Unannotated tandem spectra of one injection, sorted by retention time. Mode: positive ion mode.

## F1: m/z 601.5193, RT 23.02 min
Ion m/z | 162.9886 | 175.0061 | 245.1487 | 247.2759 | 263.1703 | 265.1298 | 319.1947 | 337.2093 | 339.2433 | 527.3820
rel_int | 202 | 160 | 255 | 199 | 581 | 640 | 1000 | 176 | 420 | 372

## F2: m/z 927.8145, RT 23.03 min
Ion m/z | 600.4732 | 604.4847 | 605.4879 | 627.4295 | 628.3992 | 629.5034 | 630.5298 | 892.6786 | 909.7180 | 910.5801
rel_int | 93 | 67 | 56 | 122 | 168 | 128 | 153 | 87 | 130 | 1000

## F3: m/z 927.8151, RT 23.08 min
Ion m/z | 599.4984 | 600.5116 | 605.4512 | 627.4745 | 628.4918 | 629.4753 | 630.5103 | 892.6476 | 909.5479 | 910.5808
rel_int | 70 | 62 | 63 | 100 | 123 | 95 | 153 | 69 | 170 | 1000

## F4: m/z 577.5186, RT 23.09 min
Ion m/z | 134.9743 | 149.0085 | 150.9709 | 239.0752 | 247.1457 | 265.1703 | 313.2229 | 320.2088 | 321.2054 | 503.4993
rel_int | 109 | 150 | 88 | 335 | 269 | 1000 | 278 | 118 | 205 | 156

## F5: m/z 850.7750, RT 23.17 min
Ion m/z | 549.4677 | 550.4794 | 551.4705 | 552.3875 | 575.5294 | 576.4824 | 577.4358 | 578.4839 | 579.5059 | 832.5888
rel_int | 160 | 318 | 201 | 302 | 401 | 1000 | 382 | 336 | 92 | 104

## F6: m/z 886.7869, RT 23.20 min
Ion m/z | 587.5706 | 589.4589 | 599.4477 | 601.4245 | 602.2505 | 603.5163 | 604.6164 | 630.5611 | 868.6328 | 869.6909
rel_int | 337 | 270 | 563 | 1000 | 590 | 429 | 510 | 245 | 342 | 674

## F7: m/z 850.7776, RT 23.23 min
Ion m/z | 549.4379 | 550.4516 | 551.4799 | 552.4561 | 553.4526 | 575.4576 | 576.4406 | 577.4639 | 578.4603 | 832.5485
rel_int | 142 | 346 | 228 | 312 | 81 | 375 | 1000 | 377 | 321 | 116

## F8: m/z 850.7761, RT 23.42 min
Ion m/z | 549.5001 | 550.4745 | 551.4794 | 552.4557 | 575.4088 | 576.4103 | 577.4523 | 578.4769 | 579.5543 | 832.5679
rel_int | 154 | 314 | 248 | 284 | 354 | 1000 | 477 | 298 | 94 | 129

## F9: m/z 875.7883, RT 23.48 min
Ion m/z | 575.4410 | 576.4965 | 577.4425 | 601.4511 | 602.4481 | 603.4893 | 839.6288 | 857.5607 | 858.1033 | 858.6866
rel_int | 595 | 34 | 491 | 1000 | 54 | 55 | 72 | 447 | 35 | 32

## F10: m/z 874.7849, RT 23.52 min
Ion m/z | 575.4643 | 577.4545 | 600.9388 | 601.4518 | 603.4772 | 839.6257 | 857.5446
rel_int | 673 | 548 | 33 | 1000 | 69 | 79 | 471

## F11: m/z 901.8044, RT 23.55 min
Ion m/z | 599.4451 | 601.4210 | 602.4102 | 603.4795 | 604.4872 | 627.4778 | 865.6021 | 866.6095 | 883.5777 | 884.6471
rel_int | 77 | 1000 | 372 | 337 | 138 | 89 | 75 | 68 | 630 | 359

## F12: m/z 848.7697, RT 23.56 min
Ion m/z | 549.4121 | 551.4423 | 575.4728 | 577.4276 | 831.5204
rel_int | 302 | 323 | 1000 | 276 | 96

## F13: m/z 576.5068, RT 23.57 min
Ion m/z | 149.0400 | 163.0534 | 239.0632 | 245.1458 | 263.1376 | 264.1272 | 265.1180 | 313.2146 | 319.2192 | 320.2086
rel_int | 212 | 227 | 258 | 319 | 675 | 218 | 216 | 397 | 1000 | 287

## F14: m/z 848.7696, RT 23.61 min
Ion m/z | 549.4493 | 551.4342 | 575.4538 | 577.3754 | 603.4894 | 831.4581
rel_int | 267 | 378 | 1000 | 320 | 47 | 104

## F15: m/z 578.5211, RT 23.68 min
Ion m/z | 134.9886 | 149.0464 | 239.0466 | 247.1795 | 265.1792 | 266.1646 | 313.2397 | 314.1987 | 321.2135 | 503.4406
rel_int | 125 | 108 | 326 | 283 | 1000 | 338 | 195 | 98 | 172 | 118

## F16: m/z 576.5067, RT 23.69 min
Ion m/z | 149.0319 | 163.0172 | 175.0300 | 237.1038 | 239.0673 | 245.1610 | 263.1361 | 313.1799 | 319.1962 | 320.2025
rel_int | 191 | 186 | 192 | 189 | 262 | 279 | 699 | 427 | 1000 | 321

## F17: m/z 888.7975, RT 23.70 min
Ion m/z | 575.4825 | 587.5260 | 589.4257 | 591.4240 | 601.4663 | 603.3945 | 615.4698 | 629.5029 | 853.5101 | 871.5688
rel_int | 204 | 61 | 1000 | 699 | 852 | 327 | 475 | 48 | 71 | 762

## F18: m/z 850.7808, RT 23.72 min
Ion m/z | 549.4866 | 550.5082 | 551.4512 | 552.4574 | 575.5061 | 576.4875 | 577.4446 | 578.4873 | 579.4601 | 832.4635
rel_int | 152 | 268 | 445 | 314 | 409 | 1000 | 855 | 250 | 87 | 110

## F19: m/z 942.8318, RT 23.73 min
Ion m/z | 575.3187 | 576.5484 | 577.6257 | 578.6542 | 602.4709 | 614.6358 | 896.4850 | 897.2136 | 914.5707 | 925.7580
rel_int | 67 | 326 | 252 | 256 | 426 | 416 | 1000 | 79 | 240 | 261

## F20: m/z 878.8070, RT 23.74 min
Ion m/z | 576.4893 | 577.4611 | 578.4422 | 579.4855 | 580.4790 | 581.5185 | 603.4692 | 604.4495 | 605.4861 | 861.5574
rel_int | 70 | 398 | 1000 | 997 | 119 | 61 | 219 | 726 | 744 | 524

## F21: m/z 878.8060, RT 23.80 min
Ion m/z | 576.4800 | 577.4968 | 578.4604 | 579.4708 | 580.4953 | 581.4750 | 603.4935 | 604.4905 | 605.4844 | 861.5330
rel_int | 49 | 389 | 1000 | 915 | 49 | 50 | 220 | 698 | 728 | 443

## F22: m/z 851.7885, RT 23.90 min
Ion m/z | 551.4348 | 552.4249 | 577.4211 | 578.4537 | 833.6183 | 834.6342
rel_int | 403 | 161 | 1000 | 440 | 49 | 44

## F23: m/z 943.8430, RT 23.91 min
Ion m/z | 577.5111 | 578.4289 | 603.5686 | 615.6757 | 633.4210 | 661.5916 | 687.4254 | 897.6865 | 915.6557 | 926.9162
rel_int | 1000 | 88 | 781 | 71 | 109 | 98 | 112 | 661 | 232 | 94

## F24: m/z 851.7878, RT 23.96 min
Ion m/z | 551.4656 | 552.4388 | 577.4664 | 578.4677 | 834.5038
rel_int | 263 | 395 | 651 | 1000 | 109

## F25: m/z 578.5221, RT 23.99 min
Ion m/z | 134.9854 | 149.0908 | 239.0463 | 240.0428 | 247.1346 | 265.1918 | 266.1571 | 313.2225 | 321.1885 | 503.3948
rel_int | 132 | 118 | 313 | 106 | 283 | 1000 | 363 | 165 | 144 | 101

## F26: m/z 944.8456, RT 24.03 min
Ion m/z | 577.5154 | 578.5561 | 603.7065 | 604.5797 | 615.6327 | 660.4127 | 897.9013 | 898.7272 | 916.6402 | 927.5014
rel_int | 438 | 1000 | 283 | 400 | 125 | 69 | 132 | 806 | 163 | 58

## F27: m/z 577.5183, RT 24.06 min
Ion m/z | 134.9699 | 149.0022 | 150.9850 | 165.0176 | 239.0101 | 247.1835 | 265.1472 | 313.2445 | 321.1842 | 503.4114
rel_int | 115 | 104 | 94 | 72 | 292 | 371 | 1000 | 257 | 121 | 143

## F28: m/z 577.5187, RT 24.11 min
Ion m/z | 134.9524 | 148.9416 | 151.0727 | 165.0638 | 239.0458 | 247.2458 | 265.1794 | 313.2100 | 321.2119 | 503.4488
rel_int | 90 | 98 | 67 | 64 | 327 | 313 | 1000 | 255 | 118 | 156

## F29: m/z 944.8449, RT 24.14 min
Ion m/z | 356.2175 | 577.3796 | 578.5754 | 603.4469 | 604.5689 | 647.5002 | 662.3198 | 898.5248 | 899.0273 | 916.6378
rel_int | 114 | 791 | 1000 | 196 | 385 | 93 | 93 | 823 | 167 | 367

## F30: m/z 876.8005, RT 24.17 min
Ion m/z | 575.4305 | 577.4522 | 579.4296 | 603.4528 | 859.5747
rel_int | 53 | 1000 | 43 | 636 | 183

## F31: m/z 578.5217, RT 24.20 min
Ion m/z | 134.9944 | 148.9988 | 239.0519 | 247.1715 | 248.1772 | 265.1605 | 266.1880 | 313.1952 | 314.1901 | 321.2356
rel_int | 108 | 124 | 320 | 258 | 106 | 1000 | 408 | 199 | 100 | 136

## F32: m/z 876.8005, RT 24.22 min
Ion m/z | 575.4089 | 577.4281 | 579.4686 | 603.4470 | 859.5350
rel_int | 41 | 1000 | 34 | 672 | 179

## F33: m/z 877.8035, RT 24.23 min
Ion m/z | 575.4446 | 577.4219 | 578.4733 | 579.4849 | 603.4589 | 604.4898 | 859.6235 | 860.6164
rel_int | 52 | 1000 | 98 | 38 | 619 | 69 | 139 | 33

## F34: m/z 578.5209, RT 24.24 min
Ion m/z | 135.0082 | 149.0304 | 239.0356 | 240.0064 | 247.1455 | 248.1786 | 265.1664 | 266.1490 | 313.2496 | 321.1988
rel_int | 149 | 121 | 322 | 96 | 268 | 100 | 1000 | 325 | 195 | 149

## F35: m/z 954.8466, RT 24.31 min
Ion m/z | 599.4721 | 625.5258 | 627.4510 | 631.5035 | 633.4720 | 655.4638 | 657.5052 | 919.6080 | 936.8257 | 937.6697
rel_int | 151 | 38 | 76 | 71 | 58 | 167 | 247 | 95 | 49 | 1000

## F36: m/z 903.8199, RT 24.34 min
Ion m/z | 575.4147 | 601.4509 | 602.5344 | 603.4667 | 604.4609 | 605.4917 | 629.5140 | 630.4839 | 885.5981 | 886.5912
rel_int | 109 | 275 | 82 | 1000 | 261 | 185 | 229 | 72 | 339 | 149

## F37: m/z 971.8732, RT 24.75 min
Ion m/z | 575.4336 | 577.4911 | 603.6601 | 605.5381 | 631.4915 | 661.2700 | 911.8641 | 924.9081 | 925.7150 | 943.1517
rel_int | 119 | 280 | 358 | 417 | 385 | 77 | 92 | 70 | 1000 | 65

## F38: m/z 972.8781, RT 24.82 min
Ion m/z | 578.3488 | 604.5186 | 606.6284 | 607.4966 | 608.7385 | 632.6890 | 826.9970 | 912.3127 | 926.6910 | 944.4097
rel_int | 170 | 442 | 367 | 116 | 140 | 427 | 161 | 97 | 1000 | 109

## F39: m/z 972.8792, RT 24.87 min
Ion m/z | 576.6400 | 577.5038 | 578.5037 | 604.4084 | 632.4421 | 660.5081 | 716.2206 | 912.8636 | 926.7658 | 944.6789
rel_int | 168 | 226 | 104 | 334 | 348 | 115 | 110 | 116 | 1000 | 403

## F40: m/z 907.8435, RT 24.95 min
Ion m/z | 578.4439 | 579.4510 | 605.5200 | 606.5837 | 607.4905 | 608.4752 | 632.5106 | 633.4860 | 634.4841 | 890.5325
rel_int | 510 | 572 | 628 | 828 | 1000 | 684 | 575 | 886 | 506 | 493

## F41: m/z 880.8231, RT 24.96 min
Ion m/z | 550.4376 | 552.4798 | 577.5318 | 578.4578 | 579.5211 | 580.5238 | 605.5356 | 606.5327 | 607.4794 | 862.4600
rel_int | 55 | 53 | 413 | 824 | 381 | 601 | 463 | 1000 | 93 | 149

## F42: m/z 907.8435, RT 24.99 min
Ion m/z | 577.3990 | 578.4581 | 579.4419 | 605.5099 | 606.4941 | 607.4943 | 608.4686 | 632.5101 | 633.5351 | 634.5511
rel_int | 446 | 470 | 477 | 553 | 1000 | 960 | 652 | 479 | 916 | 575

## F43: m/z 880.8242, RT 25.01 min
Ion m/z | 552.4549 | 577.4816 | 578.4886 | 579.5300 | 580.5260 | 581.5022 | 605.5101 | 606.5007 | 607.5188 | 862.5141
rel_int | 61 | 433 | 828 | 399 | 624 | 63 | 473 | 1000 | 110 | 175

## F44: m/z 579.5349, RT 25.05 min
Ion m/z | 137.0168 | 151.0097 | 165.0382 | 235.0683 | 239.0765 | 248.1594 | 253.0705 | 265.1796 | 266.1454 | 267.1166
rel_int | 222 | 193 | 200 | 214 | 340 | 135 | 1000 | 394 | 365 | 214

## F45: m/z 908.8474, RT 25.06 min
Ion m/z | 579.5112 | 580.4708 | 606.4506 | 607.5506 | 608.6160 | 609.5442 | 625.4615 | 626.3871 | 634.5414 | 652.5759
rel_int | 604 | 496 | 773 | 656 | 565 | 551 | 1000 | 993 | 578 | 586

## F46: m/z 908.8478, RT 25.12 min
Ion m/z | 577.4738 | 578.4302 | 579.4834 | 606.5411 | 607.5230 | 608.5615 | 609.5933 | 633.5211 | 634.4327 | 635.5708
rel_int | 503 | 491 | 565 | 913 | 934 | 1000 | 500 | 856 | 917 | 526

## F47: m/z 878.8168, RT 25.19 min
Ion m/z | 549.3414 | 551.5338 | 576.9197 | 577.4320 | 578.4896 | 579.4476 | 604.5059 | 605.4954 | 861.4963
rel_int | 61 | 46 | 39 | 915 | 116 | 675 | 77 | 1000 | 180

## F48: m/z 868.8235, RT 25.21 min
Ion m/z | 579.5355 | 580.4791 | 581.4560
rel_int | 407 | 1000 | 288

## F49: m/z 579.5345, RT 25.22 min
Ion m/z | 136.9692 | 150.9452 | 165.0041 | 179.0676 | 235.1477 | 238.9803 | 253.0602 | 265.2605 | 266.1560 | 267.1854
rel_int | 167 | 156 | 104 | 110 | 161 | 108 | 1000 | 77 | 101 | 80

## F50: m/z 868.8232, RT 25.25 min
Ion m/z | 579.5322 | 580.4709 | 581.4874
rel_int | 484 | 1000 | 283

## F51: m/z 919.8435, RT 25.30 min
Ion m/z | 575.7076 | 576.5768 | 579.3915 | 590.5735 | 591.8918 | 592.6689 | 619.4404 | 620.6359 | 646.5529 | 902.3915
rel_int | 352 | 232 | 213 | 527 | 208 | 449 | 544 | 761 | 1000 | 293

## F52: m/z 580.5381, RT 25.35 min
Ion m/z | 136.9716 | 150.9768 | 164.9828 | 179.0524 | 235.1069 | 239.1134 | 253.0574 | 254.0318 | 309.3276 | 311.2494
rel_int | 180 | 133 | 103 | 79 | 189 | 50 | 1000 | 375 | 65 | 68

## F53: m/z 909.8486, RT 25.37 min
Ion m/z | 577.4572 | 597.4247 | 599.4193 | 603.5276 | 605.4385 | 625.4606 | 627.4276 | 629.4726 | 631.4856 | 653.4529
rel_int | 87 | 485 | 478 | 143 | 246 | 606 | 914 | 191 | 203 | 1000

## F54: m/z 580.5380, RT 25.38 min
Ion m/z | 136.9905 | 150.9610 | 165.0034 | 179.0725 | 235.1070 | 239.0687 | 253.0671 | 254.0549 | 309.1860 | 311.2364
rel_int | 162 | 155 | 105 | 89 | 229 | 51 | 1000 | 298 | 54 | 59

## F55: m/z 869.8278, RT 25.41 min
Ion m/z | 579.4845 | 580.4538 | 581.5094 | 582.5091
rel_int | 141 | 585 | 1000 | 661

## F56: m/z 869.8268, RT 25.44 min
Ion m/z | 579.5126 | 580.5011 | 581.4952 | 582.4608
rel_int | 134 | 575 | 1000 | 874

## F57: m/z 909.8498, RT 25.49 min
Ion m/z | 577.3247 | 597.3959 | 599.3996 | 603.5645 | 605.5434 | 625.4332 | 627.4777 | 629.5533 | 631.5032 | 653.4708
rel_int | 101 | 465 | 361 | 86 | 192 | 527 | 722 | 221 | 195 | 1000

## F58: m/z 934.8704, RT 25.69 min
Ion m/z | 579.4861 | 580.4595 | 634.6221 | 635.6652 | 636.5441 | 661.5674 | 663.5170 | 888.6449 | 906.3543 | 906.8870
rel_int | 540 | 1000 | 66 | 86 | 70 | 38 | 42 | 513 | 92 | 89

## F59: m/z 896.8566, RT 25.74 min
Ion m/z | 321.1307 | 392.4546 | 475.3636 | 515.9543 | 546.5455 | 612.5367 | 613.0457 | 614.5087 | 645.2236 | 879.0444
rel_int | 139 | 49 | 61 | 91 | 60 | 290 | 138 | 1000 | 135 | 151

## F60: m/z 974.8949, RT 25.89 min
Ion m/z | 577.6599 | 578.5427 | 634.6118 | 636.5003 | 637.3312 | 675.5627 | 872.8384 | 928.8019 | 940.0120 | 957.9485
rel_int | 761 | 716 | 906 | 259 | 405 | 328 | 395 | 688 | 309 | 1000

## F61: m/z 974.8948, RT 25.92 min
Ion m/z | 577.2576 | 578.5145 | 602.5016 | 608.5910 | 633.5919 | 634.5571 | 636.4144 | 664.6387 | 928.7397 | 957.6108
rel_int | 296 | 508 | 385 | 613 | 333 | 1000 | 236 | 200 | 825 | 848

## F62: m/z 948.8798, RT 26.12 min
Ion m/z | 579.4102 | 580.4200 | 603.5908 | 635.4619 | 649.5101 | 677.8801 | 678.5349 | 696.5231 | 888.7278 | 902.6661
rel_int | 291 | 1000 | 45 | 42 | 111 | 68 | 268 | 59 | 956 | 72

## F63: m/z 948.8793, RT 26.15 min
Ion m/z | 313.2597 | 576.5056 | 579.4819 | 580.5237 | 603.7758 | 677.5735 | 678.5942 | 850.6021 | 888.6506 | 931.6248
rel_int | 89 | 46 | 519 | 1000 | 53 | 97 | 292 | 44 | 881 | 71

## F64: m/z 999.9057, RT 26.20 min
Ion m/z | 599.6298 | 603.5821 | 633.4592 | 635.4351 | 659.5248 | 701.6152 | 702.7354 | 953.7255 | 981.7323 | 982.7825
rel_int | 191 | 324 | 497 | 164 | 466 | 287 | 220 | 998 | 1000 | 880

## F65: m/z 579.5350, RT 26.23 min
Ion m/z | 137.0239 | 150.9862 | 165.0148 | 179.0824 | 235.0756 | 253.0565 | 265.2690 | 266.1252 | 309.3215 | 311.1894
rel_int | 133 | 130 | 87 | 90 | 199 | 1000 | 113 | 84 | 98 | 82

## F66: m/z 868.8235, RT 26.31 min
Ion m/z | 579.4753 | 580.4626 | 581.5088
rel_int | 474 | 1000 | 129

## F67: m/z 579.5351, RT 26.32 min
Ion m/z | 136.9816 | 151.0771 | 165.0299 | 179.1551 | 235.2220 | 239.1260 | 253.0697 | 265.1650 | 266.1576 | 309.3133
rel_int | 134 | 137 | 118 | 64 | 182 | 86 | 1000 | 114 | 168 | 58

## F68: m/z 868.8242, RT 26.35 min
Ion m/z | 579.4401 | 580.4340 | 581.4772
rel_int | 393 | 1000 | 161

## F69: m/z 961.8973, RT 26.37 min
Ion m/z | 602.5190 | 603.4686 | 604.4999 | 632.5174 | 660.5656 | 661.5653 | 662.5585 | 687.5216 | 688.5181 | 944.6326
rel_int | 322 | 458 | 554 | 265 | 379 | 663 | 1000 | 256 | 319 | 635

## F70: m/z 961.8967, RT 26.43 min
Ion m/z | 603.4687 | 604.4753 | 632.5036 | 660.5634 | 661.5486 | 662.5722 | 664.6304 | 687.5577 | 688.6352 | 944.7552
rel_int | 490 | 450 | 288 | 247 | 770 | 1000 | 231 | 278 | 309 | 436

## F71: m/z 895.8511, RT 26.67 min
Ion m/z | 579.5284 | 580.5895 | 594.4438 | 607.4872 | 608.4734
rel_int | 335 | 476 | 42 | 546 | 1000

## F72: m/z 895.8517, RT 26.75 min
Ion m/z | 579.4327 | 580.4293 | 607.5297 | 608.4850 | 621.6057 | 622.5723
rel_int | 228 | 357 | 457 | 1000 | 39 | 57

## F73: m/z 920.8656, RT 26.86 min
Ion m/z | 563.6315 | 577.4059 | 591.4896 | 605.6029 | 619.5126 | 621.4299 | 633.6569 | 647.4802 | 835.5886 | 903.6851
rel_int | 54 | 885 | 322 | 63 | 76 | 562 | 222 | 1000 | 43 | 133

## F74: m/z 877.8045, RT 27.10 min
Ion m/z | 575.4770 | 576.6566 | 577.4564 | 578.4041 | 580.5590 | 597.3851 | 603.4858 | 604.4874 | 621.5503 | 860.5770
rel_int | 75 | 50 | 495 | 1000 | 38 | 120 | 337 | 648 | 77 | 273

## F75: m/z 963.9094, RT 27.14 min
Ion m/z | 604.5422 | 605.4897 | 606.4559 | 633.5045 | 662.5399 | 663.5472 | 664.5681 | 689.5551 | 690.5192 | 946.6429
rel_int | 370 | 517 | 384 | 352 | 686 | 1000 | 794 | 491 | 355 | 463

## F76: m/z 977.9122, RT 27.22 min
Ion m/z | 453.4546 | 623.4543 | 647.9529 | 678.4760 | 690.9091 | 695.6315 | 697.5716 | 937.1299 | 949.2855 | 960.7275
rel_int | 81 | 396 | 215 | 759 | 100 | 1000 | 212 | 133 | 313 | 420

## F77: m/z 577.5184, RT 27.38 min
Ion m/z | 134.9899 | 149.0183 | 151.0806 | 163.1513 | 239.0393 | 247.1903 | 265.1561 | 313.1881 | 321.2789 | 503.3970
rel_int | 104 | 125 | 90 | 61 | 293 | 240 | 1000 | 207 | 164 | 92

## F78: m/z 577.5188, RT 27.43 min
Ion m/z | 135.0569 | 149.0340 | 151.0996 | 163.0690 | 239.1323 | 247.1640 | 265.1651 | 313.2015 | 321.3175 | 503.3949
rel_int | 110 | 134 | 86 | 87 | 269 | 265 | 1000 | 226 | 148 | 100

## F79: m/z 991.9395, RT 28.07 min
Ion m/z | 604.5433 | 605.5113 | 606.6742 | 663.5851 | 690.6423 | 691.5030 | 692.5276 | 709.9533 | 973.9875 | 974.8239
rel_int | 336 | 465 | 276 | 243 | 479 | 1000 | 742 | 255 | 297 | 348

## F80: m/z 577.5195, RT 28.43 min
Ion m/z | 135.0300 | 149.1475 | 151.0683 | 163.0954 | 239.0455 | 247.2301 | 265.1585 | 313.2228 | 321.2734 | 503.5324
rel_int | 140 | 109 | 82 | 68 | 345 | 300 | 1000 | 277 | 173 | 127

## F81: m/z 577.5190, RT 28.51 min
Ion m/z | 135.0639 | 149.0072 | 151.0414 | 163.1570 | 238.9535 | 247.1802 | 265.1781 | 313.2212 | 321.2223 | 503.5375
rel_int | 114 | 151 | 85 | 60 | 264 | 225 | 1000 | 227 | 186 | 136

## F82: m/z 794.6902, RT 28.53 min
Ion m/z | 283.2028 | 400.2196 | 413.3664 | 441.4262 | 445.3178 | 537.4412 | 538.5059 | 618.3464 | 657.5559 | 698.4636
rel_int | 84 | 107 | 48 | 49 | 78 | 445 | 1000 | 46 | 54 | 53

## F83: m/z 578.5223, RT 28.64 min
Ion m/z | 135.1445 | 239.1396 | 240.1306 | 247.2779 | 248.2873 | 265.1561 | 266.2738 | 314.2719 | 322.2964 | 504.5605
rel_int | 182 | 326 | 246 | 261 | 219 | 1000 | 888 | 211 | 220 | 208

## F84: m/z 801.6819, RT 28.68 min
Ion m/z | 184.0992 | 381.2346 | 489.5968 | 713.9557 | 717.0909 | 733.9091 | 747.7748 | 783.4169
rel_int | 1000 | 104 | 115 | 113 | 44 | 46 | 156 | 110

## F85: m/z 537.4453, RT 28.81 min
Ion m/z | 335.3684 | 347.3430 | 359.3145 | 361.3238 | 387.3338 | 399.2232 | 401.3535 | 413.3375 | 441.3823 | 481.4685
rel_int | 365 | 487 | 376 | 444 | 394 | 1000 | 528 | 863 | 573 | 446

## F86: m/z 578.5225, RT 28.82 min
Ion m/z | 239.1584 | 240.1666 | 247.2280 | 248.1437 | 265.1724 | 266.1909 | 313.2724 | 314.3212 | 321.3604 | 504.4925
rel_int | 375 | 243 | 230 | 279 | 1000 | 709 | 285 | 391 | 186 | 270

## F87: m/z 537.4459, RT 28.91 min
Ion m/z | 281.3183 | 347.2251 | 361.3492 | 387.3436 | 399.3083 | 401.3656 | 413.3335 | 441.3098 | 455.4817 | 467.4695
rel_int | 451 | 332 | 333 | 402 | 599 | 560 | 1000 | 556 | 340 | 334

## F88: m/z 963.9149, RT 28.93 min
Ion m/z | 577.4496 | 578.5756 | 606.4698 | 634.4852 | 662.5399 | 663.5233 | 664.5325 | 689.6091 | 690.5740 | 946.8881
rel_int | 580 | 651 | 157 | 215 | 192 | 202 | 604 | 332 | 1000 | 144

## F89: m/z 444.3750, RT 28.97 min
Ion m/z | 170.9791 | 177.0394 | 254.1348 | 255.1233 | 267.1633 | 294.1601 | 307.2622 | 323.2947 | 338.2330 | 429.3020
rel_int | 414 | 344 | 615 | 806 | 669 | 365 | 725 | 399 | 806 | 1000

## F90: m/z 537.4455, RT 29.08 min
Ion m/z | 281.1420 | 347.3856 | 361.2071 | 387.3077 | 399.3195 | 401.3755 | 413.3814 | 441.3199 | 468.5501 | 481.3934
rel_int | 546 | 567 | 824 | 809 | 985 | 730 | 1000 | 793 | 527 | 715

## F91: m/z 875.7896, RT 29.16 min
Ion m/z | 575.6404 | 576.6479 | 577.5120 | 578.5980 | 601.3547 | 602.6207 | 604.3123 | 786.1399 | 857.8656 | 858.6567
rel_int | 427 | 599 | 187 | 403 | 523 | 1000 | 170 | 150 | 168 | 377

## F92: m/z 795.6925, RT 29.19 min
Ion m/z | 415.4864 | 445.5206 | 537.3986 | 538.5164 | 539.3918 | 604.4774 | 618.6865 | 656.6443 | 658.5894 | 709.5634
rel_int | 155 | 130 | 206 | 656 | 1000 | 137 | 96 | 163 | 103 | 109

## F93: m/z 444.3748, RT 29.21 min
Ion m/z | 170.9943 | 239.0696 | 254.1286 | 255.1354 | 267.2249 | 294.1939 | 307.1469 | 323.2079 | 338.1995 | 429.3055
rel_int | 547 | 448 | 805 | 888 | 688 | 477 | 854 | 479 | 978 | 1000

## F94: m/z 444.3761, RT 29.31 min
Ion m/z | 171.0390 | 254.1775 | 255.1759 | 267.0935 | 294.2596 | 307.1586 | 323.3486 | 338.2311 | 351.2540 | 429.3035
rel_int | 346 | 621 | 748 | 530 | 337 | 729 | 329 | 762 | 309 | 1000

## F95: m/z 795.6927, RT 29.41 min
Ion m/z | 268.1689 | 415.2552 | 440.7939 | 443.4276 | 538.4136 | 539.4597 | 605.5231 | 619.6995 | 709.3906 | 749.3254
rel_int | 118 | 135 | 174 | 191 | 1000 | 840 | 186 | 155 | 420 | 164

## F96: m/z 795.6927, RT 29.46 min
Ion m/z | 221.0960 | 238.0483 | 267.2181 | 360.3745 | 537.5051 | 538.4631 | 539.4952 | 604.5883 | 709.3922 | 710.6224
rel_int | 88 | 85 | 71 | 96 | 139 | 702 | 1000 | 83 | 150 | 122

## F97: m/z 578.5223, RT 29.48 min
Ion m/z | 239.0146 | 247.2032 | 248.2943 | 265.1860 | 266.2641 | 313.2496 | 314.2217 | 321.3300 | 322.3114 | 504.5186
rel_int | 460 | 288 | 225 | 1000 | 1000 | 164 | 268 | 200 | 308 | 326

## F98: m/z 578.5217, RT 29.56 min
Ion m/z | 149.1341 | 239.1211 | 240.1476 | 247.2955 | 248.2663 | 265.1507 | 266.2610 | 313.2671 | 322.3593 | 510.7590
rel_int | 228 | 320 | 228 | 288 | 231 | 1000 | 799 | 304 | 236 | 205

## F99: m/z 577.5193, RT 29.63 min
Ion m/z | 135.0607 | 149.0614 | 150.9787 | 239.0075 | 247.1657 | 265.1632 | 313.1990 | 321.2492 | 503.5336 | 508.8669
rel_int | 133 | 120 | 65 | 305 | 257 | 1000 | 294 | 230 | 98 | 126

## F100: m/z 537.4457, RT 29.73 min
Ion m/z | 281.2711 | 323.2950 | 347.3912 | 359.3833 | 361.4124 | 399.2960 | 413.3611 | 427.3384 | 468.7815 | 481.3929
rel_int | 537 | 459 | 517 | 497 | 510 | 952 | 1000 | 525 | 943 | 721

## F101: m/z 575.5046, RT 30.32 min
Ion m/z | 163.1366 | 237.2164 | 239.0947 | 245.1595 | 263.2867 | 265.2654 | 313.1608 | 319.2979 | 339.3544 | 506.8854
rel_int | 287 | 418 | 275 | 252 | 796 | 637 | 593 | 1000 | 465 | 571

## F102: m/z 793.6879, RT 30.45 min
Ion m/z | 197.1324 | 223.1392 | 249.3149 | 399.3168 | 460.3294 | 481.4970 | 496.8530 | 509.4589 | 537.5447 | 657.1471
rel_int | 101 | 123 | 66 | 109 | 58 | 102 | 58 | 87 | 1000 | 66

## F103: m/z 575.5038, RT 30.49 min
Ion m/z | 149.0789 | 237.0627 | 245.2108 | 263.1915 | 265.1970 | 313.2979 | 319.2672 | 339.2500 | 501.3961 | 506.8593
rel_int | 223 | 363 | 206 | 517 | 532 | 662 | 1000 | 610 | 314 | 509

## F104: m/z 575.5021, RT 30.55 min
Ion m/z | 219.1526 | 237.1857 | 245.2237 | 263.1940 | 265.2496 | 313.3541 | 319.2655 | 339.3468 | 501.4700 | 506.9120
rel_int | 423 | 504 | 424 | 729 | 728 | 834 | 1000 | 684 | 419 | 568

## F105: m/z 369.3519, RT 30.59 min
Ion m/z | 135.0610 | 146.9930 | 161.0085 | 189.0558 | 203.1998 | 233.1290 | 243.1924 | 257.1223 | 259.1948 | 287.2737
rel_int | 624 | 652 | 835 | 605 | 625 | 718 | 1000 | 674 | 601 | 725

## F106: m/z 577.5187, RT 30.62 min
Ion m/z | 135.0181 | 149.0865 | 151.0586 | 239.0300 | 247.1797 | 265.1306 | 313.3158 | 321.2481 | 503.5771 | 508.9298
rel_int | 117 | 89 | 86 | 361 | 336 | 1000 | 327 | 153 | 123 | 128

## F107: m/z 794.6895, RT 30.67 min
Ion m/z | 283.2940 | 303.2677 | 360.2327 | 537.4995 | 538.4385 | 604.6282 | 656.6845 | 657.5555 | 709.4550 | 725.9724
rel_int | 231 | 164 | 112 | 494 | 1000 | 192 | 106 | 152 | 114 | 305

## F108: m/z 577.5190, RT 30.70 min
Ion m/z | 135.0455 | 149.0940 | 151.1040 | 239.1081 | 247.1883 | 265.1615 | 313.1947 | 321.3247 | 503.4883 | 508.8833
rel_int | 134 | 118 | 101 | 301 | 304 | 1000 | 276 | 145 | 103 | 100

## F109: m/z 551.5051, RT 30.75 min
Ion m/z | 239.1357 | 295.2159 | 337.8011 | 482.8523 | 490.8596 | 492.8432 | 504.8675 | 506.9496 | 532.8080 | 533.4548
rel_int | 1000 | 162 | 196 | 696 | 202 | 236 | 467 | 175 | 264 | 208

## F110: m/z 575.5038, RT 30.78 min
Ion m/z | 237.2490 | 245.2485 | 263.2306 | 265.3096 | 313.3041 | 319.3170 | 339.3185 | 501.5840 | 506.7455 | 528.7798
rel_int | 507 | 344 | 583 | 455 | 713 | 1000 | 706 | 452 | 592 | 341

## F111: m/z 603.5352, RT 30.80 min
Ion m/z | 163.1659 | 247.2445 | 265.1362 | 321.3809 | 339.3436 | 347.2464 | 529.6460 | 534.9483 | 542.8425 | 556.8870
rel_int | 78 | 223 | 1000 | 188 | 303 | 431 | 91 | 335 | 73 | 99

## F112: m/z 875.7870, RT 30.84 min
Ion m/z | 575.4076 | 576.3957 | 577.6866 | 578.5522 | 601.4764 | 602.6197 | 604.7634 | 807.4087 | 858.3522 | 858.9091
rel_int | 204 | 729 | 386 | 568 | 489 | 1000 | 143 | 135 | 478 | 593

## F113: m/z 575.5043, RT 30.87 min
Ion m/z | 135.0167 | 163.1492 | 237.2623 | 245.1262 | 263.2487 | 265.2905 | 313.1871 | 319.2159 | 339.2808 | 506.8863
rel_int | 361 | 331 | 484 | 401 | 391 | 575 | 643 | 1000 | 515 | 950

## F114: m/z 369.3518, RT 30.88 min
Ion m/z | 135.0908 | 146.9721 | 161.1378 | 175.0470 | 189.0426 | 203.0789 | 233.2524 | 243.1453 | 287.1920 | 350.9556
rel_int | 743 | 643 | 775 | 503 | 601 | 593 | 754 | 1000 | 633 | 579

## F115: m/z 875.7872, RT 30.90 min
Ion m/z | 575.4563 | 576.0044 | 576.6089 | 577.5350 | 578.4960 | 601.4113 | 602.5349 | 604.4899 | 829.3455 | 858.7188
rel_int | 123 | 122 | 691 | 118 | 424 | 393 | 910 | 329 | 119 | 1000

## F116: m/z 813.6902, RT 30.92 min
Ion m/z | 184.0983 | 208.0541 | 630.4175 | 726.5672 | 744.8333 | 745.7219 | 748.3616 | 754.6802 | 767.6890 | 795.9749
rel_int | 1000 | 343 | 128 | 445 | 231 | 179 | 266 | 141 | 131 | 308

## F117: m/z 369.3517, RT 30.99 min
Ion m/z | 135.0000 | 147.0993 | 160.9930 | 189.0774 | 203.0883 | 233.2283 | 243.1911 | 259.2071 | 287.1689 | 350.8971
rel_int | 773 | 800 | 892 | 569 | 658 | 828 | 993 | 698 | 546 | 1000

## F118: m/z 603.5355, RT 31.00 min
Ion m/z | 247.2720 | 265.2123 | 339.3892 | 488.9003 | 534.7459 | 535.7523 | 542.7717 | 556.8533 | 584.7191 | 585.6017
rel_int | 162 | 1000 | 315 | 200 | 546 | 161 | 200 | 311 | 276 | 144

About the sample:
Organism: Mus musculus
MS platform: LTQ-FT Thermo Scientific
Run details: treatment: fed normal chow diet; method: phospholipid positive mode LC-MS, FT-ICR; material: hepatocyte lipid droplets; genotype: wild type
Study: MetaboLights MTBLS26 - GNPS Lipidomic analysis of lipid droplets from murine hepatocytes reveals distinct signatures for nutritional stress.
